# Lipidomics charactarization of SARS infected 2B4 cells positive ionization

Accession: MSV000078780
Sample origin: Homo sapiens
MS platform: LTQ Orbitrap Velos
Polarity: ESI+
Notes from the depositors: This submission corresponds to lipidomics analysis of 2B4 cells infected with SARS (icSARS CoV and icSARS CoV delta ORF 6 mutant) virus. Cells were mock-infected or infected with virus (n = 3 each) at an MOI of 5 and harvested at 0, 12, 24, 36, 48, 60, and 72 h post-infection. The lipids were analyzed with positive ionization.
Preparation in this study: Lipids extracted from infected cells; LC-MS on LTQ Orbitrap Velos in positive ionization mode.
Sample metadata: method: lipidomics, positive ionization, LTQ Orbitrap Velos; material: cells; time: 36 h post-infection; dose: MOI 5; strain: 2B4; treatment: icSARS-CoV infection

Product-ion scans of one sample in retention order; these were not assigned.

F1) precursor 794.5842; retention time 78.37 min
other peaks [≤ 15 %]: [509.6074	457.4016	563.7018	459.2651	522.5789	751.7051]
main peaks [> 15 %]: [523.5432	653.6812	521.5496	549.6351	184.0197	495.5854	735.7338	777.5623	535.5524	537.6560	776.5505	551.6454]

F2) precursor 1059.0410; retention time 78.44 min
other peaks [≤ 15 %]: [775.6407	745.8289	935.8740	770.7565	1040.4291	348.2935	733.6202]
main peaks [> 15 %]: [927.9573	973.9306	970.3530	730.1908	1049.9171	759.6860	1014.7374	1042.2131	339.2214	776.9644	731.7836]

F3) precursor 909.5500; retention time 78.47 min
other peaks [≤ 15 %]: [627.5833	286.9246	667.6959	625.3964	650.5334	341.4088	891.4884]
main peaks [> 15 %]: [649.5637	282.9860]

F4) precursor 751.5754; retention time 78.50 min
other peaks [≤ 15 %]: [278.0838	361.2659	610.5229	708.7287	407.3125]
main peaks [> 15 %]: [364.2637	733.7460	365.3668	388.3874	391.3430	387.3030	277.2812	627.6290	734.5803	390.3587	392.2458	344.2838	691.6877]

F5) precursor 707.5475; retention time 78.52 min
other peaks [≤ 15 %]: [561.5494	367.7161	390.3488	431.4612	699.1548	580.5781	690.9376	570.4203	618.8069	301.2537	569.3525	601.4700	440.5064]
main peaks [> 15 %]: [184.0253	184.9926	689.5620	581.5309	592.4588]

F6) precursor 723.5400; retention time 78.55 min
other peaks [≤ 15 %]: [663.5939	664.7061	625.6985	365.3404	364.3898	577.7059	597.5237	467.3745	233.1024	608.5053	596.6739	666.0834	687.8657	684.4639]
main peaks [> 15 %]: [599.5819	706.7201	705.8423	249.3046]

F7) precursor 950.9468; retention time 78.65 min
main peaks [> 15 %]: [933.8169	605.6215	677.8204	865.5098	651.6445	932.7676	311.3459	691.7603	649.7842	237.1723	551.4756	749.5172	833.6148	837.6611	565.7735	692.9634	635.7001	664.6928]

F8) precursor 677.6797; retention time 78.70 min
main peaks [> 15 %]: [393.3597	375.4521	337.3763	325.3680	660.4954	659.7562	183.2264	155.2030	239.2771	211.2317	617.6176	309.3117	267.2885	184.1182	197.1859	621.8030	397.4481	169.2181]

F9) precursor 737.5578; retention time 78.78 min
other peaks [≤ 15 %]: [663.5246	419.3510	401.2938	475.2812	527.7064	676.8128	720.7859	319.2571	242.1301	614.9245	175.0950	664.4510	265.3044]
main peaks [> 15 %]: [263.2179	719.6553	601.4774	583.5652	519.3519]

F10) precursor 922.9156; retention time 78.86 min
main peaks [> 15 %]: [904.6506	649.6951	662.5381	663.6311	837.5943	577.6475	905.5718	537.5069	862.5778	603.5385	864.7419	545.3304	863.8016	593.5133	633.6148	677.7610	705.9177	463.4946]

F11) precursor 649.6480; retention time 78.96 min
main peaks [> 15 %]: [393.4643	631.7498	211.2067	169.0854	297.2882	197.1430	225.2393	513.0538	519.3473	239.2867	155.1814	640.6323	341.2861	339.3384	514.4264	632.5242	534.5182	182.2073]

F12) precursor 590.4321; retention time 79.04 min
other peaks [≤ 15 %]: [572.5745	530.5468	562.4136	518.8416	472.2376	335.3469	339.3010	447.2509	307.3707	532.7914	427.2619	571.7612	171.1550	253.2469	535.2537	495.4265	478.3754]
main peaks [> 15 %]: [573.3984]

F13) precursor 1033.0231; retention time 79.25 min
other peaks [≤ 15 %]: [647.7297	637.5945	887.6023	694.5178]
main peaks [> 15 %]: [948.6058	947.6908	759.8563	938.6899	946.5923	643.6448	1006.3011	838.7697	897.5771	901.9334	932.6368	457.5159	829.3839	548.5748]

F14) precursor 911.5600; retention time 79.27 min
other peaks [≤ 15 %]: [650.6814	649.6972	669.7449	627.5640	605.6899	893.7234	284.1010	611.6559	287.0797	628.7171	509.3270	749.6935]
main peaks [> 15 %]: [651.6104	283.0303	629.7414]

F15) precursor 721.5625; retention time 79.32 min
other peaks [≤ 15 %]: [575.5739	469.4248	580.6077	653.8063	675.7057	678.7193	614.6151	433.4578	511.3831	309.3041	566.3601]
main peaks [> 15 %]: [606.4493	595.4897	661.6091	597.6260	184.0591	704.5513	703.4519]

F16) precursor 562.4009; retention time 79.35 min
other peaks [≤ 15 %]: [534.4547	261.2574	451.2983	362.3530	355.1361	280.3318	167.1955	408.3526	324.2831]
main peaks [> 15 %]: [544.4842	521.0098	545.4429	255.2145	527.4015	440.4221	266.3323	499.6089	461.4484]

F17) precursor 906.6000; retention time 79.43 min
other peaks [≤ 15 %]: [747.5345	283.1417	626.6771	770.8274	321.1607	761.7970	579.6672	635.6548	649.7813]
main peaks [> 15 %]: [821.7701	605.6224	633.7228	607.6635	646.6108	847.5620	287.0434	606.6584	889.6219]

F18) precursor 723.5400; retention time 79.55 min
other peaks [≤ 15 %]: [705.7375	625.6509	706.6555	364.3237	608.6118	663.4662	577.6935	556.6237	664.7660	613.7156	636.3531	496.4145	693.0134	627.7739	715.2037]
main peaks [> 15 %]: [599.5405	249.2885	597.3065]

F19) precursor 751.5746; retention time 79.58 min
other peaks [≤ 15 %]: [610.7610	592.5422	357.0229	734.8212]
main peaks [> 15 %]: [733.6685	364.2981	390.4263	365.3268	387.3439	392.3883	388.3914	391.3565	708.6130	393.4274	362.3420	361.3867	277.2982	627.6677]

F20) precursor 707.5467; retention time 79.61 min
other peaks [≤ 15 %]: [592.5630	479.4842	665.6309	581.3838	451.4203	339.0266	690.4830	663.3195	527.6149	455.4407	679.4946	671.9178	648.0923	543.5986	580.3578]
main peaks [> 15 %]: [183.9712	689.6693	185.0861]

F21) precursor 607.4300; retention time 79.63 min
other peaks [≤ 15 %]: [495.3819	268.2889	322.3595	532.5957	589.4791	598.6224	323.3325	321.2756	248.3136	250.2435	552.3775	137.1069	342.3000	324.3894]
main peaks [> 15 %]: [551.3741	265.2045	266.2038	267.2560]

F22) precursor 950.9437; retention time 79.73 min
main peaks [> 15 %]: [865.6307	677.8142	933.6779	691.7256	651.6060	605.6114	631.6506	566.5718	603.5784	648.8140	693.6969	819.7606	302.9950	675.6152	932.5980	663.7172	830.6576	842.6020]

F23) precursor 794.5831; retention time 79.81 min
other peaks [≤ 15 %]: [537.5755	459.2908	551.6007	776.6913	507.6089	457.4065	493.4124	463.3314	577.5882]
main peaks [> 15 %]: [523.5286	653.6542	521.5554	184.1042	549.6685	535.5798	495.5022	777.5906	735.6525]

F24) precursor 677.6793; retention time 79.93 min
other peaks [≤ 15 %]: [365.4190	543.9907	337.3452	347.3743	478.3945	367.3536	532.5873	253.2736	642.4203	409.3693]
main peaks [> 15 %]: [659.7145	660.5566	617.4818	621.5150	184.1106	661.4608	309.2408	375.4548]

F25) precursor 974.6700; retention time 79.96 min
main peaks [> 15 %]: [889.4713	892.6945	655.7792	703.7716	718.8698	956.8290	843.6055	675.8535	547.5978	655.1259	947.0399	627.8538	822.5160	878.3715	653.7785	679.7642	939.7618	661.7298]

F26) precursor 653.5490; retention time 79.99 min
other peaks [≤ 15 %]: [597.3969	169.1476]
main peaks [> 15 %]: [635.7534	341.3119	369.3804	367.3996	636.4818	159.0451	201.1880	267.3111	634.7928	213.1568	313.2595	183.1561	187.1189	342.3342	351.2494	225.2715]

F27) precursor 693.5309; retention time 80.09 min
main peaks [> 15 %]: [184.0409	675.8250	437.4475	562.7114	637.5815	597.7995	185.0962	363.9169	298.9230	441.3851	433.3283	261.1687	649.2704	305.3445	539.7699	252.1293	465.7926	596.6254]

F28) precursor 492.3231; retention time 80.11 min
other peaks [≤ 15 %]: [474.3019	469.5079	366.1767	378.9430	207.0813	256.2291	431.3035	435.3375	212.1815	375.3122	420.5114	419.2785	380.2472	473.4172	239.1815]
main peaks [> 15 %]: [475.3234	436.4472	483.4664]

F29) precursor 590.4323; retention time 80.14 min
other peaks [≤ 15 %]: [530.4491	503.5039	353.4214	252.3178	132.1099	320.2598	555.3775	354.3595	445.2990	516.4323	341.2105	286.2047	343.2605	529.3627	349.3511	335.4143]
main peaks [> 15 %]: [573.4973	572.5240]

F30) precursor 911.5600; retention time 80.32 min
other peaks [≤ 15 %]: [629.6178	650.6629	649.5910	669.6102	627.3700	893.6245	283.9915	443.3361	509.3347	631.6876	851.6663	285.0812	653.2858	776.6142]
main peaks [> 15 %]: [651.5945	283.0157]

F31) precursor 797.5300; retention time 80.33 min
other peaks [≤ 15 %]: [120.9660	797.5247	236.0295	524.4694	135.0842	185.0767	176.9935	523.4627	361.2708	121.1002	364.0311	651.6138	374.2395]
main peaks [> 15 %]: [459.2470	339.2885	184.0731	441.2368	195.0025]

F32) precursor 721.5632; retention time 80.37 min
other peaks [≤ 15 %]: [469.1910	287.0227	252.8093	221.8979	120.9370	173.1877	220.8395	481.0329	207.8283	505.8371]
main peaks [> 15 %]: [184.0730	185.0773]

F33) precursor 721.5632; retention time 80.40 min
other peaks [≤ 15 %]: [585.3677	559.4457	712.5890	469.3779	438.4055	575.6715	685.4410	609.6935	413.2384	579.5160]
main peaks [> 15 %]: [595.4174	606.5264	661.5275	184.1147	704.5204	597.6394	703.7431	623.5753]

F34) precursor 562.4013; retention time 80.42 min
other peaks [≤ 15 %]: [325.2457	425.9990	281.3256	413.3621	427.1842]
main peaks [> 15 %]: [544.3899	545.3493	279.3393	502.6930	280.2929	475.5754	519.9867	527.4733	403.4355	518.6306	443.4881	510.4878	408.3306]

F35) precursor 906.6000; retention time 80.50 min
other peaks [≤ 15 %]: [519.3671	645.4972	284.2545	770.7281	723.6901	834.9899	521.5574]
main peaks [> 15 %]: [821.6317	646.5624	607.6364	605.6194	889.9597	283.1033	889.0545	842.2262	633.8038	606.6019	635.6235]

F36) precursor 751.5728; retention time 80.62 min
main peaks [> 15 %]: [365.3932	391.3608	390.3813	733.7725	364.3016	610.7284	388.3969	277.3404	627.6930	692.5795	734.8688	361.3122	708.5729	522.4399	393.4169	392.3492	387.4443	705.7668]

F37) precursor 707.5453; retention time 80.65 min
other peaks [≤ 15 %]: [592.2137	184.9846	595.6578	698.3659	690.6118	561.5603	186.0693	443.1851	281.2571	437.3686	583.7770	609.6877	672.5620	551.8074]
main peaks [> 15 %]: [184.0068	707.5503	689.4313	581.4792]

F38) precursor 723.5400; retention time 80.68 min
other peaks [≤ 15 %]: [596.4730	664.5740	365.4481	249.2545	359.2979	463.3749	607.5667	608.4380	298.6789	394.8417	622.2549]
main peaks [> 15 %]: [599.5974	625.6904	705.7113	706.4805	364.3500	704.9677	577.7834]

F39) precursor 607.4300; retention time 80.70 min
other peaks [≤ 15 %]: [268.3143	495.3210	532.5358	590.0007	321.3478	552.0339	590.6322	247.2543	533.6264	250.2382	132.1177	598.5596	353.2557	153.1659]
main peaks [> 15 %]: [551.3461	266.2285	267.2332	265.2018]

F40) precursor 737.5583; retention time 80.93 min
other peaks [≤ 15 %]: [265.3152	549.5427	663.6340	303.3797	304.7858	408.3902	319.3257	519.4370	550.7460	591.7939	692.6379]
main peaks [> 15 %]: [263.3137	719.6809	475.4224	613.7533	583.6061	625.5687	601.4067]

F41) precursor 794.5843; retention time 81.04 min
other peaks [≤ 15 %]: [198.9732	521.4542	523.4691	255.9720	511.1959	320.8218	239.2303	616.0584	261.8387	491.0043	467.4630	236.0697	433.7604	114.9991	154.9514	466.5418	209.1836]
main peaks [> 15 %]: [184.0730]

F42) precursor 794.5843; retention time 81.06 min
other peaks [≤ 15 %]: [551.5208	777.8634	537.6161	457.4661	459.4138	495.4968	438.2362	577.6807	776.7448	198.9525	736.6839]
main peaks [> 15 %]: [523.6050	549.6548	653.6792	521.5920	184.0902	735.6260	535.6365]

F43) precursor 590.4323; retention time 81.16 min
other peaks [≤ 15 %]: [255.2677	530.1623	163.0620	427.3265	495.4145	530.9645	571.7955	263.2273	477.2435	292.1654	335.1985	225.2770	357.4316	487.4997	422.1811	435.3404]
main peaks [> 15 %]: [573.5092	572.6067]

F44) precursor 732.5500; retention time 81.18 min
other peaks [≤ 15 %]: [714.5899	715.5599	591.6527	494.2240	672.5930	697.8418	703.0396	572.4481	496.3361	309.2952	500.6780	267.3007	532.3589	655.6574	463.1294	615.7145	440.5240]
main peaks [> 15 %]: [184.0335]

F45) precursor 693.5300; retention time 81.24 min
other peaks [≤ 15 %]: [658.6823	541.5596	356.8568	523.5143	649.3716	557.9206	559.9965	574.1016	370.4328	409.3019]
main peaks [> 15 %]: [675.8845	184.0393	676.6152	423.4117	637.6905	567.4002	231.1447	496.5564]

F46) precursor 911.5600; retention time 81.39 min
other peaks [≤ 15 %]: [629.6820	650.6885	649.5485	627.5092	669.5356	287.0540	626.7857	284.9736	509.3365	893.7958	605.5438	265.1335	628.4423	647.7662	623.5906	703.6584]
main peaks [> 15 %]: [651.5864	282.9756]

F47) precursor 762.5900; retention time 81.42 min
other peaks [≤ 15 %]: [744.7335	385.2457	186.0806	519.5682	378.3899	719.8680	524.4247	580.1746	505.5673	559.4635	251.1316	498.3564	492.4019	556.5052	506.3904]
main peaks [> 15 %]: [184.0249	577.5797	185.0390]

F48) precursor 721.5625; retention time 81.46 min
other peaks [≤ 15 %]: [592.4340	184.9859	660.8686	597.6138	623.5793	686.6395	469.3298	483.3801	580.8093	677.2647	578.3238]
main peaks [> 15 %]: [595.4648	606.5540	184.0765	703.5126	704.5803	661.5657	605.9514]

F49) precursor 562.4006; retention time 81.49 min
other peaks [≤ 15 %]: [255.2588	341.4123	475.6768	526.5227	328.3259	228.2420	306.3038	458.5578	499.2868	296.3621	427.1636	262.7235	325.0979]
main peaks [> 15 %]: [544.5092	545.5259	547.1358	280.2196	543.2062]

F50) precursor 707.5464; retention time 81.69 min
other peaks [≤ 15 %]: [595.5029	592.5601	186.0189	690.8461	566.5696	580.4760	571.2768	532.4337	182.1914	483.5555	263.0964	618.4988	423.3428	680.4996]
main peaks [> 15 %]: [184.0164	185.0491	581.4423	689.4797]

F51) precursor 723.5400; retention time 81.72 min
other peaks [≤ 15 %]: [625.6227	664.6150	706.6597	360.3692	597.4828	608.5611	365.3485	328.3607	459.3748	364.3343	711.8922	540.6080	663.6229	596.6354	423.5013]
main peaks [> 15 %]: [599.6081	705.8382	577.6491]

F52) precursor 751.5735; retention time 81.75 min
main peaks [> 15 %]: [364.2615	365.2964	733.7030	388.4134	393.3848	391.4001	708.6249	734.7466	390.3761	362.3748	269.9222	627.6613	610.7526	707.4824	653.6987	509.4756	563.9264	692.5742]

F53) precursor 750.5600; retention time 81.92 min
other peaks [≤ 15 %]: [392.3145	361.4113	359.2237	707.6431	609.6163	626.6848	365.3697	715.8264	734.1641	714.9706	591.9956	491.5237	507.6559	627.5163]
main peaks [> 15 %]: [364.2834	390.3657	387.3433	732.5166]

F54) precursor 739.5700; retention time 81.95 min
other peaks [≤ 15 %]: [285.2467	680.4155	339.3729	264.2700	420.2844]
main peaks [> 15 %]: [603.6614	265.2901	303.2702	401.2423	247.2638	419.3616	475.3297	721.6317	457.3470	321.2731	211.0360	468.5524	529.6004]

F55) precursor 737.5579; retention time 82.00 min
other peaks [≤ 15 %]: [613.8255	283.3508	455.3715	625.7129	681.6782	596.6241	677.8017	301.2783	184.0345	591.7593	303.3723	709.7968]
main peaks [> 15 %]: [263.2949	601.5922	719.6553	663.5516	720.6288	475.3047]

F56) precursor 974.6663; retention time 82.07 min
main peaks [> 15 %]: [655.7290	956.7838	627.5971	889.6043	843.7097	914.5381	701.7698	669.5800	915.8239	957.9157	519.4541	837.9103	689.6988	651.6404	675.7576	947.1249	764.6147	265.2187]

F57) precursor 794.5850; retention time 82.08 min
other peaks [≤ 15 %]: [198.9743	523.4729	521.4565	575.8134	308.9411	550.3022	551.9321	369.9649	694.9521	360.6700	181.1512	463.2650	601.8644	104.9739	91.9809	283.1768]
main peaks [> 15 %]: [184.0729]

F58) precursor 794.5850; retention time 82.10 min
other peaks [≤ 15 %]: [777.6927	457.3959	535.6413	459.3622	776.8176	438.1973	775.9775	509.3958]
main peaks [> 15 %]: [523.4836	653.6210	794.5762	521.5889	549.6273	735.5659	495.5089	184.0310	537.5675	551.6234]

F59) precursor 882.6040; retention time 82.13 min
main peaks [> 15 %]: [622.6128	599.6639	600.5831	286.9731	621.5505	797.6540	581.5577	609.6134	479.2145	795.5716	864.7294	865.8591	580.7169	577.6467	283.0213	625.6701	603.4885	563.8564]

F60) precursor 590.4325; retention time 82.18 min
other peaks [≤ 15 %]: [530.5832	582.2501	308.1766	278.2662	505.1419	335.3053	434.3513	447.4215	309.1805	261.3084	253.2413	179.1696	319.3922	353.2800	299.2921	396.1637]
main peaks [> 15 %]: [573.4321	572.3998]

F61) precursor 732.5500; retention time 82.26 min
other peaks [≤ 15 %]: [714.9001	591.6278	715.7487	184.9148	714.2326	612.8385	393.3374	703.0355	647.5558	608.5119	690.7137	567.6947	265.1794	475.9589	634.6096	233.1879	477.4533]
main peaks [> 15 %]: [184.0435]

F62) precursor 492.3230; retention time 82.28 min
other peaks [≤ 15 %]: [436.3089	483.4000	432.7013	408.3417	447.2532	434.1037	354.4333	380.2741	476.1747	220.9092	351.3493	464.7004	433.4147	344.3643	287.0361	286.2282]
main peaks [> 15 %]: [475.3493	474.4556]

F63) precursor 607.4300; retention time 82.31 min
other peaks [≤ 15 %]: [495.3711	268.2999	322.3650	247.3005	589.6398	598.7567	532.5766	590.6500	248.3094	588.9343	533.5428	135.1506	279.2837	132.1559]
main peaks [> 15 %]: [551.3333	265.2404	266.2151	267.3296]

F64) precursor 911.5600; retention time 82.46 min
other peaks [≤ 15 %]: [650.5569	649.6006	669.6500	284.0514	628.5595	509.2534	627.6451	287.0318	824.6569	284.9464	893.7739	626.6760	652.4629	287.9828	630.3998]
main peaks [> 15 %]: [651.5765	282.9893	629.6041]

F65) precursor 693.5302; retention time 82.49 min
main peaks [> 15 %]: [184.1067	675.7863	637.6045	426.0769	298.7977	309.2706	541.0060	601.4417	633.7105	617.1691	670.6664	405.2792	423.3868	347.3184	453.2271	203.0727	504.1514	674.6094]

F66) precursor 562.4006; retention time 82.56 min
other peaks [≤ 15 %]: [489.8132	407.2449	439.4749	180.1719	266.9365	457.0284	135.1065	415.9828	263.2486]
main peaks [> 15 %]: [544.4562	545.5002	527.4724	442.3629	506.6017	426.0595	553.1880	251.3175	260.0694]

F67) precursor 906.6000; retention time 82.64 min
other peaks [≤ 15 %]: [889.3757	655.2211	645.6365	682.8505	349.3717	649.6017	550.8480	823.2362	747.4780	761.7589	633.6511	593.6630	521.4124]
main peaks [> 15 %]: [821.6454	605.6811	646.6271	606.6856	607.6899]

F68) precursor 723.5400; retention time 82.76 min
other peaks [≤ 15 %]: [625.6958	597.4075	577.7259	364.3373	405.3606	585.7761	299.7659	354.2780	249.2116	467.3630	635.2351	327.7371	522.3748	471.4147]
main peaks [> 15 %]: [599.6392	705.7821	664.5635	706.6577]

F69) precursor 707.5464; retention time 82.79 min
other peaks [≤ 15 %]: [689.8783	583.5452	668.4692	671.7551	405.9155	480.5321	665.7259	475.1617	495.4902	478.3556	575.6719	651.6327	256.3048	647.5133]
main peaks [> 15 %]: [184.0569	185.0759	581.5732	690.7804]

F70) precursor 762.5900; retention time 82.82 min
other peaks [≤ 15 %]: [186.0901	744.8362	621.6782	719.5825	559.5612	605.6970	378.3517	702.5538	324.2819	745.6842	289.8350	734.4442	373.3030	476.3368	703.7354]
main peaks [> 15 %]: [184.0112	577.5988	184.9835]

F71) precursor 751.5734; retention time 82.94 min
other peaks [≤ 15 %]: [610.5299	361.2151	541.3600	480.5011	606.6133	479.6544	622.6078	498.6741]
main peaks [> 15 %]: [733.6784	364.3594	365.2935	391.3723	627.6119	390.2399	387.4203	653.7296	393.4084	392.4042]

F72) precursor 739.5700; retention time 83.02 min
other peaks [≤ 15 %]: [211.1035	321.3990	154.9763	529.6489	247.2485	285.2452	721.7205	599.4849	264.2035	683.6202	680.6647]
main peaks [> 15 %]: [739.5751	603.6223	265.2173	475.3267	303.2886	401.2913	419.4019]

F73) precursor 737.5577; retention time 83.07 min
other peaks [≤ 15 %]: [455.3764	519.2375	639.6158	453.4391	399.1990	565.6681	720.4424	643.5366	633.5778	636.5706	167.0719]
main peaks [> 15 %]: [737.5535	263.2284	663.6626	719.6177	601.6989	475.3914	625.8701]

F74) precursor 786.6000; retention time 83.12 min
other peaks [≤ 15 %]: [786.6016	504.4842	769.8059	184.8228	645.6540	768.6680	751.6353	522.3839	601.6974	448.3630	392.3578	476.2941	473.3401	434.3073	287.3019	743.6151	727.5638]
main peaks [> 15 %]: [184.0168]
